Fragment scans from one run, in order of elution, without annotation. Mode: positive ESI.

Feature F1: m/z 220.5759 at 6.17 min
{105.0356, 100}
{209.0676, 57}
{163.0764, 53}
{179.0041, 30}
{218.0743, 29}
{160.9945, 25}
{215.0260, 19}
{201.1470, 16}
{158.1058, 15}
{183.1427, 15}

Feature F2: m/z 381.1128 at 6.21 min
{381.1132, 100}
{127.1149, 25}
{199.1516, 23}
{357.2081, 23}
{76.9053, 18}
{363.3186, 17}
{100.1236, 17}
{358.2044, 17}
{341.1883, 16}
{242.1591, 16}

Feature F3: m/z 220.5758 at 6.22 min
{105.0370, 100}
{160.9934, 37}
{209.0637, 34}
{163.0794, 30}
{218.0655, 30}
{179.0076, 29}
{197.0156, 25}
{102.0964, 15}
{95.0887, 13}
{198.0215, 13}

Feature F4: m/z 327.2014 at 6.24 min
{327.2015, 100}
{185.0327, 47}
{303.1706, 30}
{279.2343, 28}
{137.1316, 25}
{145.0572, 22}
{117.0871, 19}
{146.9788, 19}
{257.1208, 19}
{127.1075, 18}

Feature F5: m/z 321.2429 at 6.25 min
{321.2425, 100}
{263.2398, 21}
{245.2276, 17}
{139.1550, 16}
{281.2490, 15}
{175.1506, 12}
{165.1324, 10}
{151.1003, 9}
{221.2253, 9}
{135.1222, 9}

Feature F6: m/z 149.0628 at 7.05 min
{149.0630, 100}
{105.0364, 48}
{91.0580, 7}
{105.0093, 6}
{133.8324, 6}

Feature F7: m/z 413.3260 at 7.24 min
{413.3271, 100}
{411.3638, 20}
{397.3430, 13}
{394.3582, 9}
{411.3163, 8}
{311.2041, 8}
{185.8100, 8}
{99.0840, 7}
{383.6747, 7}
{275.2777, 7}

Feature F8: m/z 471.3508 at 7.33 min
{471.3567, 100}
{411.3258, 36}
{469.3356, 31}
{455.3376, 29}
{285.2459, 25}
{327.2920, 24}
{185.0143, 23}
{189.1108, 23}
{179.1484, 21}
{469.3647, 21}

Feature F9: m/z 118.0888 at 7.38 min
{118.0891, 100}
{117.1043, 23}
{116.9731, 19}

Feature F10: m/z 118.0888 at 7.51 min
{118.0891, 100}
{101.0984, 14}
{91.0577, 10}

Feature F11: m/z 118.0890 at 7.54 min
{118.0903, 100}
{107.7050, 14}
{91.0542, 12}

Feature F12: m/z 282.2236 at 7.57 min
{282.2220, 100}
{263.2360, 35}
{211.1397, 27}
{139.1137, 18}
{245.2241, 18}
{246.2377, 17}
{134.1004, 16}
{167.1420, 16}
{176.0782, 16}
{267.1932, 16}

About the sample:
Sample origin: Homo sapiens
MS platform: maXis
Preparation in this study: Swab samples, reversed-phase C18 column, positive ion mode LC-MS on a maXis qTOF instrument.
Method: C18 column, positive mode, maXis
Material: swab, mouth
Dataset: Surferbiome Morocco
